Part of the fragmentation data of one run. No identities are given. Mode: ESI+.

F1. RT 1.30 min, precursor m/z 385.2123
S [over 20%]:
385.2120	342.1697
M [5 to 20%]:
354.1695	281.1643	238.1223	213.1018	186.0912	169.0857	160.0755	58.0658

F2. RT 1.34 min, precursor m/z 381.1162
S [over 20%]:
381.1160	64.0389
W [up to 5%]:
207.8904	79.0216	58.9534	51.9527

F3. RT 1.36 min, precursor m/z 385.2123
S [over 20%]:
385.2122	342.1700
M [5 to 20%]:
354.1700	238.1228	213.1024	186.0914	169.0857	160.0758	146.0600	58.0658

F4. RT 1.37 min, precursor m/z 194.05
S [over 20%]:
194.0528	178.0260	133.0284
M [5 to 20%]:
179.0294	165.0546	149.0596	137.0596	134.0316
W [up to 5%]:
166.0583	163.0391

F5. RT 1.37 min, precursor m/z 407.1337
S [over 20%]:
343.1182	305.9821	263.0905	185.0959	173.0961	161.0962	157.1013	145.1013	119.0856	109.0287

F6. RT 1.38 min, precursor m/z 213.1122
S [over 20%]:
167.0702	163.0753	107.0494
M [5 to 20%]:
195.1015	168.0735	135.0805
W [up to 5%]:
180.0777	114.0915	103.0546	88.0762

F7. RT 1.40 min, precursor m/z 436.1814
S [over 20%]:
133.0495	115.0392	97.0288	87.0445	85.0288	69.0341
M [5 to 20%]:
150.0764	145.0498	64.0817	57.0342

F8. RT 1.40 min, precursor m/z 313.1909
S [over 20%]:
313.1907	160.0755	154.1225	58.0658
M [5 to 20%]:
269.1170	174.0912	166.1226	161.0789	107.0494	64.0901

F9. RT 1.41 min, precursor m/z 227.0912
S [over 20%]:
181.0494	155.0702	140.0467	73.0290
M [5 to 20%]:
209.0804	182.0527	123.0441	100.1123	63.9369
W [up to 5%]:
167.0700

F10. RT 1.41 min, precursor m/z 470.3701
S [over 20%]:
470.3699	453.3434	357.2858	340.2588	322.2487	244.2018	227.1752	209.1647	114.0915	96.0812

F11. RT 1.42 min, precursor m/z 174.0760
S [over 20%]:
174.0760	114.0551	97.0287	84.0448	60.0451
M [5 to 20%]:
102.0553	96.0447	85.0289	69.0341	57.0342

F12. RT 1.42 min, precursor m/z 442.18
S [over 20%]:
442.1778	204.0755	185.0420
M [5 to 20%]:
279.1201	259.0789	205.0809	203.0526	201.0367	113.0211	95.0106

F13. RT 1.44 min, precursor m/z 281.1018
S [over 20%]:
263.0912	235.0960	234.0885	221.0807	220.0728	219.0653	204.0780	191.0701	81.0340
M [5 to 20%]:
192.0777

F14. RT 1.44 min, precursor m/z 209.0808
S [over 20%]:
194.0573	181.0858	179.0338	178.0624	166.0624
M [5 to 20%]:
209.0805	195.0607	179.0659	163.0389	151.0753

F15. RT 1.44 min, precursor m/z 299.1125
S [over 20%]:
251.0916	236.0682	235.0967	223.0965	220.0732	208.0733	197.0810	194.0576	192.0783	182.0576

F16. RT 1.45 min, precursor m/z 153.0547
S [over 20%]:
153.0547	139.0390	125.0599	110.0366
M [5 to 20%]:
126.0632
W [up to 5%]:
111.0452	107.0132	95.0132	93.0340	79.0182

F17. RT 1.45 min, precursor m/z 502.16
S [over 20%]:
502.1617	317.0843
M [5 to 20%]:
471.1111	369.1165	318.0879	229.0688	207.0623	206.0553	192.0393	127.0369

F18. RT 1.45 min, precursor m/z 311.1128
S [over 20%]:
236.0680	223.0961	221.0808	206.0574	197.0810	192.0782
M [5 to 20%]:
247.0968	220.0730	191.0705	182.0575

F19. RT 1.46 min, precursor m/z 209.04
S [over 20%]:
194.0577	181.0861	179.0342	178.0627	166.0627	163.0391	149.0236
M [5 to 20%]:
194.0216	181.0500	179.0663

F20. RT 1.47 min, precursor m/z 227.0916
S [over 20%]:
209.0810	181.0860	178.0626	167.0704	166.0627	139.0754
M [5 to 20%]:
195.0656	163.0393	152.0468	137.0598

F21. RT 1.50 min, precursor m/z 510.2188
S [over 20%]:
185.0809	153.0546	85.0289	71.0497
M [5 to 20%]:
277.1066	186.0840	170.0570	129.0547	83.0495	69.0341

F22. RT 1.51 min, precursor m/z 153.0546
S [over 20%]:
153.0546	139.0389	125.0598	110.0365
M [5 to 20%]:
148.9769	130.9666	126.0632	111.9686	111.0446	93.0339

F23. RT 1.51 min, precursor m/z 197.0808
S [over 20%]:
179.0702	151.0389	73.0290
M [5 to 20%]:
182.0574	152.0421	125.0598
W [up to 5%]:
197.0807	180.0733	151.0743	149.0596

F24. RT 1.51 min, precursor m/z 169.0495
S [over 20%]:
169.0494	141.0545	125.0598	111.0443	109.0286	93.0338
M [5 to 20%]:
155.0338	151.0389	126.0312	65.0392

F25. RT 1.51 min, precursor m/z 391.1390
S [over 20%]:
149.0233
M [5 to 20%]:
363.1436	173.0958	168.1382	157.1012	145.1012	85.0289	81.0339	71.0862	57.0706

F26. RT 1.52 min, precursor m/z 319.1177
S [over 20%]:
177.0546	151.0389	149.0597
M [5 to 20%]:
273.1108	241.0858	213.0911	181.0657	178.0583	137.0599
W [up to 5%]:
152.0425

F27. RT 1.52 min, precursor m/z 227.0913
S [over 20%]:
178.0623	167.0701
M [5 to 20%]:
209.0807	181.0857	177.0547	168.0734	166.0623	149.0596	137.0598	121.0648

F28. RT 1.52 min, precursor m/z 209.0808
S [over 20%]:
209.0802	203.9382	194.0572	181.0858	178.0622	177.0545	166.0623	149.0597	121.0649	106.0416

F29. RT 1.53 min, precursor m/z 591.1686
S [over 20%]:
591.1683
M [5 to 20%]:
185.0420
W [up to 5%]:
507.1085	451.9684	431.9633	425.2959	141.1698	112.9031	83.1142

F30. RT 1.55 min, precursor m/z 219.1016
S [over 20%]:
219.1015	201.0910	189.0910	174.0675	159.0804	131.0856
M [5 to 20%]:
169.0645	157.0648	141.0699	129.0700

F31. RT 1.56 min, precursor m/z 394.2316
S [over 20%]:
394.2312	266.1836
W [up to 5%]:
377.2030	376.2200	267.1869	264.1197

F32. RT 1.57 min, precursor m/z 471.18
S [over 20%]:
471.1835	259.0783	234.0860
M [5 to 20%]:
441.1725	277.1043	235.0916	203.0523	201.0371	185.0420	113.0212

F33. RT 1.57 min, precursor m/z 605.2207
S [over 20%]:
605.2202	443.1675	427.1360
M [5 to 20%]:
444.1706	442.1597	428.1401	411.1442	185.0429
W [up to 5%]:
393.1315	275.0903

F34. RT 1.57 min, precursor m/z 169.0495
S [over 20%]:
169.0495	141.0545	109.0286
M [5 to 20%]:
155.0338	142.0579	126.0312	111.0443
W [up to 5%]:
125.0600	93.0339	81.0340

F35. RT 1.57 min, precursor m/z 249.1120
S [over 20%]:
249.1119	231.1014	204.0779	189.0909	187.0752	161.0960	159.0804	131.0855	129.0700
M [5 to 20%]:
157.0646

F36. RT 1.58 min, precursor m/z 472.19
S [over 20%]:
472.1870	259.0785	235.0905	234.0860
M [5 to 20%]:
441.1723	277.1045	203.0526	201.0367	185.0419	113.0211

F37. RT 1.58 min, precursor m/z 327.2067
S [over 20%]:
327.2065
M [5 to 20%]:
309.1960	296.1646	284.1644	270.1487	252.1381	186.0913	166.1227	160.0757	70.0657

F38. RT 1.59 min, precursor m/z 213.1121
S [over 20%]:
167.0701	163.0752	114.0915	107.0494
M [5 to 20%]:
195.1017	168.0734	153.0544	135.0804	88.0761
W [up to 5%]:
180.0780

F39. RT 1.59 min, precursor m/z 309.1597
S [over 20%]:
309.1595
M [5 to 20%]:
281.1643	266.1169	264.1380	238.1226	236.1073	215.0813	202.0862
W [up to 5%]:
291.1488	254.1177

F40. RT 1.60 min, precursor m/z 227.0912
S [over 20%]:
181.0493	155.0701	140.0467	73.0289
M [5 to 20%]:
209.0806	182.0528	167.0701	123.0441
W [up to 5%]:
156.0738	55.0185

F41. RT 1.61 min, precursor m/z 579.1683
S [over 20%]:
579.1685	237.0730	175.0364
M [5 to 20%]:
365.0835	360.9647	220.0344	181.0490
W [up to 5%]:
489.1338	434.1266	237.0523

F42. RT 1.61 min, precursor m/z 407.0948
S [over 20%]:
245.0418
M [5 to 20%]:
407.0941	246.0451	230.0183	185.0419
W [up to 5%]:
349.1833	263.0907	263.0505	173.0961	65.0150

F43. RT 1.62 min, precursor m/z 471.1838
S [over 20%]:
471.1835	259.0780	234.0859
M [5 to 20%]:
441.1733	277.1052	235.0914	203.0525	201.0372	185.0420	113.0211

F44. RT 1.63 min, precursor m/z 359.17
S [over 20%]:
197.1170	197.0806	179.1065	127.0390
M [5 to 20%]:
179.0704	151.0751	135.1169	111.0808	107.0856	85.0289

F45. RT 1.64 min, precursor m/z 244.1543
S [over 20%]:
114.0915	113.0599	85.0652
M [5 to 20%]:
132.1019
W [up to 5%]:
115.0948	115.0758	114.0639	96.0812	86.0685	69.0704

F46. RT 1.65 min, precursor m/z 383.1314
S [over 20%]:
383.1307	181.0858
M [5 to 20%]:
182.0895
W [up to 5%]:
307.8207	221.0790	161.9563	150.9581	145.9369	107.1458	100.8563

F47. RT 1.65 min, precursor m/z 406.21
S [over 20%]:
245.0418
M [5 to 20%]:
230.0180	185.0426	181.0859	157.9662
W [up to 5%]:
257.9825	175.9767	167.0702	127.0389	125.0598

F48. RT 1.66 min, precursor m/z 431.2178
S [over 20%]:
431.2198	413.2079	381.1803	353.1856	296.1489	266.1384	236.1279	220.0964	194.1176	160.0755

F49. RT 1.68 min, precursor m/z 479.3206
S [over 20%]:
479.3202
M [5 to 20%]:
167.0336	151.0390
W [up to 5%]:
165.0546	153.0181	152.0423	109.0284

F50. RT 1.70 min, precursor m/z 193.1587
S [over 20%]:
193.1586	137.0960	109.1014	83.0496	81.0703	55.0549
M [5 to 20%]:
175.1480	135.1168	95.0858	69.0704

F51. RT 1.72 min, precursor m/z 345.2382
S [over 20%]:
327.2278	228.1592	137.0596	114.0915
M [5 to 20%]:
245.1856	227.1756	190.0861	160.0755	132.1019	96.0811

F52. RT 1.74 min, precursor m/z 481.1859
S [over 20%]:
265.0857	137.0596
M [5 to 20%]:
297.1117	285.1116
W [up to 5%]:
298.1159	271.0967	267.1007	237.0908	221.0600	138.0627

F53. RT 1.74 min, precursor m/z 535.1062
S [over 20%]:
337.0532	181.0494	153.0181	137.0596
M [5 to 20%]:
338.0527	221.0418	177.0541	174.9998	171.0285	97.0288

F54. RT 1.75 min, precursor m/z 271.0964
S [over 20%]:
271.0961	212.0806	211.0752	193.0632	183.0804	181.0646	165.0697	155.0854	153.0697	119.0493

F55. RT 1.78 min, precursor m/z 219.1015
S [over 20%]:
219.1013	201.0909	189.0908	174.0674	159.0803	131.0855
M [5 to 20%]:
169.0644	157.0645	141.0696	129.0698

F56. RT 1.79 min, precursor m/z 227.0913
S [over 20%]:
181.0857	177.0545	149.0596	121.0648	97.0651
M [5 to 20%]:
209.0808	178.0611	167.0701	140.0467	85.0651

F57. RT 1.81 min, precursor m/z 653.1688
S [over 20%]:
653.1683	469.0951
M [5 to 20%]:
623.1180	483.1470	453.0995	301.0891	299.0744
W [up to 5%]:
470.0958	321.0596	257.0622

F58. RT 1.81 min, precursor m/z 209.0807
S [over 20%]:
209.0801	194.0572	181.0856	179.0336	178.0623	177.0544	166.0622	149.0596	121.0648
M [5 to 20%]:
203.9380

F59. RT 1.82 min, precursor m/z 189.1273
S [over 20%]:
189.1272	147.1166	131.0854
M [5 to 20%]:
147.0803	132.0888	119.0856
W [up to 5%]:
171.1165	148.1199	145.1010	105.0700

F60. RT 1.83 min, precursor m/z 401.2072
S [over 20%]:
401.2072	369.1806	190.0861
M [5 to 20%]:
383.1955	370.1852	351.1703	212.1281	194.1171	64.0901
W [up to 5%]:
191.0898

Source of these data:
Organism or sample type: Euphorbiaceae
Instrument: Q-Exactive Plus
Study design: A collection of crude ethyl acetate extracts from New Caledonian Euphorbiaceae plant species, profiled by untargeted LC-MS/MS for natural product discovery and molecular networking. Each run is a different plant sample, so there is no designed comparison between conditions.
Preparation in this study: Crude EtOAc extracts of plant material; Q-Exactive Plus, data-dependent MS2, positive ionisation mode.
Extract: ethyl acetate
Method: Q-Exactive Plus, ddMS2, positive mode
Material: plant crude extract
Setting: New Caledonia
Title: New Caledonian Euphorbiaceae part1
Keywords: euphorbiaceae, new-caledonia
